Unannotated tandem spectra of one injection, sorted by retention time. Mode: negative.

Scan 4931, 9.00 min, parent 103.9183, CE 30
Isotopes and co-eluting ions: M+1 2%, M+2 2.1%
103.918 -> 100
75.007 -> 9
72.991 -> 8
59.012 -> 4
87.924 -> 3
74.023 -> 1
101.923 -> 1
64.017 -> 1

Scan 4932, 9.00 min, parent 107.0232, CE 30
65.013 -> 100
65.997 -> 48
107.023 -> 26
64.005 -> 15
90.008 -> 5
103.918 -> 2

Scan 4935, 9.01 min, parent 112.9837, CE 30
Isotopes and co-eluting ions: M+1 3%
68.994 -> 100
85.028 -> 11
69.033 -> 9
112.984 -> 6
71.023 -> 5
72.007 -> 5
86.023 -> 5
69.098 -> 2
69.095 -> 2

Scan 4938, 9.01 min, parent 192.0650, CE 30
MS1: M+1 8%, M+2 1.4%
74.023 -> 100
192.065 -> 4

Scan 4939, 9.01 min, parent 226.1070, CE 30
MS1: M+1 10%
111.031 -> 100
226.107 -> 51
141.911 -> 28
155.106 -> 26
182.117 -> 23
164.106 -> 23
167.093 -> 21
154.122 -> 17
99.043 -> 17
61.987 -> 16
123.900 -> 12
122.892 -> 12
124.038 -> 9
110.023 -> 9
126.091 -> 9
180.101 -> 8
115.074 -> 7
180.829 -> 7
153.078 -> 7
135.917 -> 7
141.091 -> 6
165.915 -> 6

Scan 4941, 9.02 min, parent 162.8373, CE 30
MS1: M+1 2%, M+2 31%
162.837 -> 100
121.050 -> 26
61.987 -> 16
136.050 -> 9
82.039 -> 7
147.043 -> 7
119.048 -> 5
136.038 -> 5
121.039 -> 5
89.924 -> 4
120.043 -> 4
103.918 -> 4
118.942 -> 3
93.033 -> 3
87.924 -> 3
74.952 -> 2
137.034 -> 2
65.997 -> 2
65.013 -> 2
120.055 -> 2
122.034 -> 2
123.944 -> 1

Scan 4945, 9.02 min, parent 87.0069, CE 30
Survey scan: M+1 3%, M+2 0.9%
87.007 -> 100
69.617 -> 5
69.621 -> 4
59.012 -> 4

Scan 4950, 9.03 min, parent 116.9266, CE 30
116.927 -> 100
73.028 -> 70
99.924 -> 14
99.007 -> 7
59.012 -> 4
74.023 -> 4
90.008 -> 4
74.031 -> 2
72.007 -> 2
71.048 -> 2

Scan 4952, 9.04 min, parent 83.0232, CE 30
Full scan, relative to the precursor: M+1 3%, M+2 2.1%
83.023 -> 100
66.957 -> 2
68.000 -> 1

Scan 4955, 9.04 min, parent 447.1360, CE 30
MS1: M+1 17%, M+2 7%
306.075 -> 100
143.044 -> 53
128.033 -> 31
272.087 -> 24
160.006 -> 18
254.077 -> 17
210.087 -> 12
179.044 -> 12
74.023 -> 8
288.065 -> 7
177.032 -> 7
307.079 -> 6
146.044 -> 6
99.054 -> 5
167.045 -> 4
86.023 -> 4
145.060 -> 3
166.096 -> 3
153.065 -> 3

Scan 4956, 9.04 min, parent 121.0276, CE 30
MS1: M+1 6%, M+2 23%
121.028 -> 100
94.028 -> 16
79.028 -> 2
108.020 -> 1
82.015 -> 1
95.023 -> 1
66.033 -> 1
67.028 -> 1
65.997 -> 1
93.032 -> 1

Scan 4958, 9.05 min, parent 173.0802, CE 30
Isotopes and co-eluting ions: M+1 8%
111.080 -> 100
173.080 -> 73
131.089 -> 12
128.876 -> 6
129.090 -> 6
112.083 -> 6
83.048 -> 5
130.085 -> 4
155.070 -> 4
59.012 -> 2

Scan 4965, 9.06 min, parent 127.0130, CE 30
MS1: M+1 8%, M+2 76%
127.013 -> 100
85.039 -> 44
82.028 -> 34
84.044 -> 12
83.048 -> 11
86.023 -> 9
91.948 -> 5
100.038 -> 5
91.119 -> 5
84.866 -> 5
98.023 -> 4

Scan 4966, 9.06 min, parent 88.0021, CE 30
71.012 -> 100
59.012 -> 68
88.002 -> 60

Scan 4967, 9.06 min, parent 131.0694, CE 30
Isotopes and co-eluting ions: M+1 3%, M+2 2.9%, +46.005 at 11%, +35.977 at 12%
131.069 -> 100
85.064 -> 97
87.043 -> 58
91.028 -> 18
65.013 -> 15
89.013 -> 14
67.028 -> 9
69.033 -> 7
86.067 -> 6
77.013 -> 5
105.044 -> 5
85.028 -> 2
88.047 -> 2
59.012 -> 2
113.022 -> 2
113.059 -> 2
81.044 -> 2

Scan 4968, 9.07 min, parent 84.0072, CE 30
68.954 -> 100
57.992 -> 44
60.039 -> 18
64.060 -> 17

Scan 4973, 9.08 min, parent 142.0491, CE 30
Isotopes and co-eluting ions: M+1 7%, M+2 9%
142.049 -> 100
99.043 -> 9
116.023 -> 6
114.055 -> 6
99.080 -> 6
97.064 -> 5
71.012 -> 5
85.027 -> 4
64.937 -> 4
50.061 -> 4

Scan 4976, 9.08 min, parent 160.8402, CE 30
160.840 -> 100
85.028 -> 20
131.033 -> 14
59.012 -> 14
73.028 -> 14
71.012 -> 8
61.987 -> 8
134.034 -> 6
89.023 -> 5
83.012 -> 5
143.863 -> 5
81.033 -> 3
87.007 -> 3
118.028 -> 2
65.013 -> 2
57.033 -> 2
103.918 -> 2
113.022 -> 2
91.028 -> 2
134.044 -> 2
97.028 -> 1
135.055 -> 1

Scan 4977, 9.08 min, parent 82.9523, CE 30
82.952 -> 100
66.957 -> 4
68.000 -> 1

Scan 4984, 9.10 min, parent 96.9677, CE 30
78.957 -> 100
96.968 -> 18

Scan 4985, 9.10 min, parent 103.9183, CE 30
103.918 -> 100
72.991 -> 10
75.007 -> 9
87.923 -> 3
59.012 -> 2
64.017 -> 1
74.023 -> 1
90.955 -> 1

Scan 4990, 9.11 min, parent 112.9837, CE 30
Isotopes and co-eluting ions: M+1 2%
68.994 -> 100
69.033 -> 10
85.028 -> 8
71.023 -> 7
96.007 -> 4
112.983 -> 4
86.023 -> 4
72.007 -> 4

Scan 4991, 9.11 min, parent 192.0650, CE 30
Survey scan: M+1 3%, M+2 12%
74.023 -> 100
90.932 -> 39
145.860 -> 27
102.947 -> 23
163.871 -> 17
103.947 -> 15
61.987 -> 14
147.939 -> 11
192.065 -> 7
146.921 -> 6
104.951 -> 4
104.945 -> 3
87.923 -> 3
69.098 -> 2

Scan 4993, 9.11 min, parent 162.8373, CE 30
162.837 -> 100
121.050 -> 29
61.987 -> 14
136.050 -> 9
147.043 -> 9
82.039 -> 6
120.043 -> 6
119.048 -> 6
136.038 -> 4
103.918 -> 4
121.039 -> 4
89.924 -> 3
93.033 -> 3
137.034 -> 3
65.996 -> 3
65.012 -> 3
122.034 -> 2
118.942 -> 2
74.952 -> 1
72.007 -> 1
92.049 -> 1
109.039 -> 1

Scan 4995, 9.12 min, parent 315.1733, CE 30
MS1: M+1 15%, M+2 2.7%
315.173 -> 100
229.133 -> 54
91.053 -> 19
158.059 -> 17
111.007 -> 8
137.070 -> 8
198.123 -> 8
83.023 -> 6
99.925 -> 5
71.040 -> 5
254.836 -> 5
86.023 -> 5
160.839 -> 5
53.009 -> 4

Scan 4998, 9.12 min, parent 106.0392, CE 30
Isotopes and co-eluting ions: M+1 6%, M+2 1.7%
106.039 -> 100
65.013 -> 26
64.018 -> 10
65.997 -> 6
64.005 -> 3
87.923 -> 2

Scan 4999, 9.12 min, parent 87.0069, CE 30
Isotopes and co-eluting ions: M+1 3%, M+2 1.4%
87.007 -> 100
69.620 -> 8
59.012 -> 4
62.627 -> 2

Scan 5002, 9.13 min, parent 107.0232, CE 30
65.013 -> 100
65.997 -> 36
107.023 -> 20
64.005 -> 11
90.008 -> 5

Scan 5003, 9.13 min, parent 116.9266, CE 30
116.927 -> 100
73.028 -> 56
99.924 -> 13
99.007 -> 6
74.023 -> 4
59.012 -> 3
90.008 -> 2
74.031 -> 2
71.048 -> 2
72.007 -> 2
100.924 -> 1

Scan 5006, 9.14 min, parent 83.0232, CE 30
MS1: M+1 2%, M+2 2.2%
83.023 -> 100
66.957 -> 2
68.000 -> 1

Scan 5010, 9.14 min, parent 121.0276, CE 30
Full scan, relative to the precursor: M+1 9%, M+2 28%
121.028 -> 100
94.028 -> 17
79.028 -> 2
67.028 -> 2
66.033 -> 1
108.020 -> 1
95.023 -> 1
93.033 -> 1
82.015 -> 1

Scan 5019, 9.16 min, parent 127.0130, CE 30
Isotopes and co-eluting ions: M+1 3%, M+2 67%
127.013 -> 100
82.028 -> 46
85.039 -> 39
84.044 -> 19
86.023 -> 10
83.048 -> 9
51.988 -> 5

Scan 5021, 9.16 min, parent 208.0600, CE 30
208.060 -> 100
103.918 -> 87
87.923 -> 47
61.987 -> 37
123.945 -> 34
179.934 -> 20
106.942 -> 11
163.927 -> 11
180.065 -> 10
104.926 -> 10
105.934 -> 10
127.868 -> 8
119.937 -> 5
118.942 -> 5
190.050 -> 5
193.037 -> 5
163.845 -> 4
159.858 -> 4
125.871 -> 4
162.837 -> 3
162.931 -> 3
104.918 -> 2

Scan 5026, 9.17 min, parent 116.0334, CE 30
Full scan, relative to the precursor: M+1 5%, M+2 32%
73.028 -> 100
99.924 -> 25
116.033 -> 13
74.023 -> 10
99.007 -> 9
89.013 -> 7
59.012 -> 6
90.008 -> 6
98.023 -> 5
65.013 -> 4
72.043 -> 4
88.039 -> 3

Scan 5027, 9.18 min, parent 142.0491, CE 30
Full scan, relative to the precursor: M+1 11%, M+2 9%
142.049 -> 100
99.043 -> 10
114.054 -> 9
116.024 -> 8
99.080 -> 6
87.007 -> 5
58.028 -> 5
80.954 -> 4
80.101 -> 4

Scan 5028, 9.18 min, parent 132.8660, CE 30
132.866 -> 100
107.034 -> 27
92.024 -> 7
107.024 -> 6
65.013 -> 6
115.002 -> 3
91.028 -> 3
106.039 -> 3
65.997 -> 2
92.012 -> 2
115.919 -> 1
71.012 -> 1

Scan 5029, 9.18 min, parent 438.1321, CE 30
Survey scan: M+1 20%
360.155 -> 100
104.033 -> 58
100.002 -> 45
130.013 -> 37
229.133 -> 32
255.113 -> 26
394.144 -> 18
242.113 -> 18
96.968 -> 17
438.134 -> 16
212.102 -> 15
330.144 -> 11
361.159 -> 11
78.957 -> 10
68.931 -> 8
74.023 -> 7
61.986 -> 6
180.112 -> 6
320.124 -> 6
134.059 -> 6
215.081 -> 6
137.070 -> 3

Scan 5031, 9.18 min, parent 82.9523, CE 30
82.952 -> 100
66.957 -> 5
56.000 -> 1
68.000 -> 1

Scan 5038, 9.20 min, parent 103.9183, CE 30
103.918 -> 100
75.007 -> 12
72.991 -> 12
59.012 -> 4
87.923 -> 3
74.023 -> 1
64.085 -> 1

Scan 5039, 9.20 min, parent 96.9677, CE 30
78.957 -> 100
96.968 -> 18

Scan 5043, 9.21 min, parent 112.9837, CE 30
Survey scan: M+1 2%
68.994 -> 100
85.027 -> 12
71.023 -> 10
69.033 -> 8
69.094 -> 5
112.984 -> 3
72.007 -> 3
86.023 -> 2
96.007 -> 2

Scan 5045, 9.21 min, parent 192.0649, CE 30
90.932 -> 100
145.860 -> 66
102.947 -> 61
192.065 -> 56
103.948 -> 44
163.871 -> 44
61.987 -> 35
147.939 -> 25
74.023 -> 24
147.043 -> 21
146.922 -> 17
91.053 -> 13
146.937 -> 12
102.931 -> 11
148.075 -> 8
87.924 -> 8
104.951 -> 7
149.070 -> 7
58.957 -> 4
149.095 -> 4
78.957 -> 4
103.918 -> 4

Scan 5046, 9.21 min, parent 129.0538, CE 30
85.028 -> 100
88.039 -> 82
65.013 -> 78
61.987 -> 52
129.054 -> 42
86.059 -> 39
112.038 -> 38
101.023 -> 37
89.013 -> 25
58.028 -> 20
59.012 -> 7
85.064 -> 6
74.023 -> 6
111.043 -> 5
86.031 -> 5
86.023 -> 5
117.982 -> 4

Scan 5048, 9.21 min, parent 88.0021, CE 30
71.012 -> 100
59.012 -> 72
88.002 -> 45
60.991 -> 14

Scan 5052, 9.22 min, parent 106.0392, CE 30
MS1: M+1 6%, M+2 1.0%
106.039 -> 100
65.013 -> 25
64.017 -> 10
65.997 -> 7
87.923 -> 3
64.005 -> 3
79.028 -> 1

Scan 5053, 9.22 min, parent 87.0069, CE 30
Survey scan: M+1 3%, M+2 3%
87.007 -> 100
69.619 -> 5
59.012 -> 4
69.616 -> 3
50.581 -> 2

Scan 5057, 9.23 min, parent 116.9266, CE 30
116.927 -> 100
73.028 -> 53
99.924 -> 15
99.007 -> 6
74.023 -> 3
59.012 -> 3
90.008 -> 3
100.924 -> 2
74.031 -> 2
72.007 -> 2
71.048 -> 1

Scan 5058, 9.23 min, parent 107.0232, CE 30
65.013 -> 100
65.997 -> 32
107.023 -> 22
64.005 -> 12
90.008 -> 5
103.918 -> 2

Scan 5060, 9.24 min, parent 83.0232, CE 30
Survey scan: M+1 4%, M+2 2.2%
83.023 -> 100
66.957 -> 2
68.000 -> 1

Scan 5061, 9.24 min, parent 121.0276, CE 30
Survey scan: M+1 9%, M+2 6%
121.028 -> 100
94.028 -> 4
108.020 -> 1
93.033 -> 1

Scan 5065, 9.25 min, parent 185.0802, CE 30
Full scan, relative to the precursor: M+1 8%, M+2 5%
141.090 -> 100
185.080 -> 15
123.080 -> 11
139.871 -> 10
142.095 -> 8
157.881 -> 6
68.062 -> 4
59.012 -> 3
167.070 -> 3
142.085 -> 2

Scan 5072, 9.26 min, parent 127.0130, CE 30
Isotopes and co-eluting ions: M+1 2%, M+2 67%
127.013 -> 100
85.039 -> 40
82.028 -> 21
86.023 -> 10
84.044 -> 10
83.048 -> 9
110.023 -> 6
58.028 -> 4

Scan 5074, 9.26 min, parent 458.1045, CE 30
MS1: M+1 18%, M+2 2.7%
124.005 -> 100
380.127 -> 78
381.131 -> 11
414.115 -> 10
149.985 -> 6
343.041 -> 6
458.108 -> 5

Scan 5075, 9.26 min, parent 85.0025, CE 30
85.002 -> 100
68.954 -> 11
57.992 -> 4

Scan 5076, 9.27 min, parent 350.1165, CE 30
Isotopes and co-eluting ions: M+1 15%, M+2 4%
229.133 -> 100
272.139 -> 73
158.059 -> 47
321.871 -> 29
103.918 -> 24
87.923 -> 21
118.942 -> 19
162.931 -> 19
154.097 -> 18
99.924 -> 15
141.029 -> 7
146.937 -> 6
273.144 -> 6
87.007 -> 6
61.986 -> 6
277.882 -> 6
137.070 -> 6
97.039 -> 5
123.944 -> 5
95.023 -> 5
117.033 -> 5
144.942 -> 5

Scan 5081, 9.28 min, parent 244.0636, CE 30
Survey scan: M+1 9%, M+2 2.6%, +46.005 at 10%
152.070 -> 100
61.987 -> 91
244.063 -> 77
197.905 -> 35
59.012 -> 25
196.061 -> 18
203.080 -> 15
110.023 -> 14
122.059 -> 14
124.075 -> 13
85.028 -> 11
134.059 -> 11
74.023 -> 10
57.033 -> 9
153.073 -> 8
139.111 -> 8
166.049 -> 8
124.889 -> 8
108.043 -> 6
200.984 -> 4
167.106 -> 4
116.034 -> 4

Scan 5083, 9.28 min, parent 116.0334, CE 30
73.028 -> 100
99.924 -> 28
116.033 -> 11
99.007 -> 10
74.023 -> 9
89.013 -> 7
90.008 -> 5
72.044 -> 4
59.012 -> 4
88.038 -> 4
98.023 -> 3
65.013 -> 3
71.048 -> 3

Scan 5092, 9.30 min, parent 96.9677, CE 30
78.957 -> 100
96.968 -> 19

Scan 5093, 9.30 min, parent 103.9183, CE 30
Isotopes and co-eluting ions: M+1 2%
103.918 -> 100
72.991 -> 13
75.007 -> 12
59.012 -> 6
87.923 -> 3
74.023 -> 3
85.898 -> 1

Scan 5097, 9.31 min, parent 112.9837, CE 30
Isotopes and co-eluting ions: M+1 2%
68.994 -> 100
85.028 -> 10
69.033 -> 8
72.007 -> 6
112.984 -> 6
86.023 -> 5
71.023 -> 4
58.028 -> 3

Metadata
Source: Homo sapiens
Study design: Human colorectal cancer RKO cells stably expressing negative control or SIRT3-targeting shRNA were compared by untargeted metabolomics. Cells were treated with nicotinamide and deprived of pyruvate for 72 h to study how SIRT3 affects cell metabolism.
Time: 72 h pyruvate deprivation
Genotype: SIRT3 knockdown (shSIRT3)
Method: negative mode, HSS T3 reversed phase
Treatment: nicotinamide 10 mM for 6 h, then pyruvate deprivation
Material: colorectal cancer cells
Strain: RKO
Title: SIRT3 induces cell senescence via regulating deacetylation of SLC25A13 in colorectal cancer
